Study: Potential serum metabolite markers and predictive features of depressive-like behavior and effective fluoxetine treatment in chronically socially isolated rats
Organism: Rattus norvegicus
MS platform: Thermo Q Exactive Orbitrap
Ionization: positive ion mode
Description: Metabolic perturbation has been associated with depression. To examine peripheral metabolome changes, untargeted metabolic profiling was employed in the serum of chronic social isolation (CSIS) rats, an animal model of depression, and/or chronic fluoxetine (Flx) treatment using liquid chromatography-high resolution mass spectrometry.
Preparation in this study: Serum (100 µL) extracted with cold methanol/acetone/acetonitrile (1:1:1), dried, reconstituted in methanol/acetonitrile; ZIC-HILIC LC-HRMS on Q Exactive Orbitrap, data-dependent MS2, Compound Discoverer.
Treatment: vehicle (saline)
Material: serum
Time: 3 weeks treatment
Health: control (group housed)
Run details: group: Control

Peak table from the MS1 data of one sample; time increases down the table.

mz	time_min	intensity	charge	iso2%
84.0572	0.11	4.0e5	-	-
83.0525	0.17	4.5e4	-	-
64.0159	0.22	2.3e5	-	-
82.0481	0.22	1.7e5	-	-
84.0572	0.29	4.2e5	-	-
105.0421	0.29	2.9e5	-	-
83.0515	0.29	9.5e4	-	-
141.1131	0.29	3.7e4	-	-
104.1068	0.34	6.4e5	-	-
60.0446	0.34	4.4e5	-	-
83.0529	0.34	5.9e4	-	-
81.0420	0.34	4.1e4	-	-
84.0573	0.40	3.0e5	-	-
60.0446	0.52	3.8e5	-	-
82.0482	0.58	2.0e5	-	-
141.1132	0.58	4.0e4	-	-
83.0476	0.58	2.5e4	-	-
366.3357	0.64	1.6e5	-	-
390.3356	0.64	7.9e4	-	-
343.3392	0.64	6.3e4	-	-
103.9550	0.64	3.7e4	-	-
81.0419	0.64	3.7e4	-	-
83.0760	0.64	2.2e4	-	-
211.1325	0.70	3.2e5	-	-
81.0472	0.70	4.0e4	-	-
83.0806	0.70	2.8e4	-	-
896.7679	0.87	2.0e5	1	-
119.0853	0.93	1.5e6	-	-
319.2257	0.93	1.3e6	-	-
706.6107	0.93	1.2e6	-	-
317.2101	0.93	1.2e6	-	-
315.1944	0.93	1.0e6	-	-
335.2206	0.93	9.8e5	-	-
117.0696	0.93	8.6e5	-	-
872.7665	0.93	7.2e5	1	-
279.2310	0.93	6.9e5	-	-
175.1477	0.93	6.9e5	-	-
299.1995	0.93	6.4e5	-	-
165.0906	0.93	6.3e5	-	-
333.2050	0.93	6.1e5	-	-
152.0702	0.93	5.4e5	-	-
135.1165	0.93	5.2e5	-	-
115.0540	0.93	4.9e5	-	-
133.1009	0.93	4.7e5	-	-
121.1009	0.93	4.6e5	-	-
129.0696	0.93	4.2e5	-	-
135.0800	0.93	4.1e5	-	-
233.1529	0.93	4.0e5	-	-
145.1008	0.93	3.8e5	-	-
132.0805	0.93	3.4e5	-	-
109.1009	0.93	3.3e5	-	-
181.0852	0.93	2.9e5	-	-
848.7661	0.93	2.9e5	1	-
846.7508	0.93	2.6e5	-	-
205.1218	0.93	2.5e5	-	-
282.2782	0.93	2.4e5	-	-
128.1067	0.93	2.4e5	-	-
177.0906	0.93	1.3e5	-	-
83.0488	0.93	1.2e5	-	-
183.1011	0.98	1.3e6	1	-
874.7815	0.98	5.8e5	1	-
171.1487	0.98	4.7e5	-	-
211.1323	0.98	4.3e5	-	-
235.1684	0.98	3.6e5	-	-
123.0802	0.98	3.3e5	-	-
386.2528	0.98	2.9e5	-	-
207.0565	0.98	2.7e5	-	-
251.1845	0.98	2.3e5	-	-
194.1172	0.98	2.0e5	-	-
195.1375	0.98	1.8e5	-	-
200.1640	0.98	1.7e5	-	-
169.0853	0.98	1.7e5	-	-
898.7819	0.98	1.7e5	1	-
137.0958	0.98	1.5e5	-	-
614.4817	0.98	1.5e5	-	-
328.3199	0.98	1.3e5	-	-
139.0751	0.98	1.0e5	-	-
171.1375	0.98	8.9e4	-	-
83.0656	0.98	8.8e4	-	-
60.0445	1.04	1.7e6	-	-
300.2008	1.04	1.4e6	-	-
179.1174	1.04	1.3e6	-	-
84.0572	1.04	1.1e6	-	-
73.0647	1.04	1.1e6	-	-
61.0397	1.04	1.1e6	-	-
344.2270	1.04	1.0e6	-	-
132.1016	1.04	9.1e5	-	-
118.0860	1.04	8.5e5	-	-
283.1740	1.04	8.1e5	-	-
627.5329	1.04	7.2e5	-	-
139.1114	1.04	4.1e5	-	-
342.3356	1.04	4.0e5	-	-
224.1275	1.04	2.3e5	-	-
101.0707	1.04	2.3e5	-	-
67.0417	1.04	2.3e5	-	-
599.5016	1.04	2.2e5	-	-
125.0958	1.04	2.1e5	-	-
284.3302	1.04	2.1e5	-	-
102.0660	1.04	2.1e5	-	-
144.0804	1.04	1.3e5	-	-
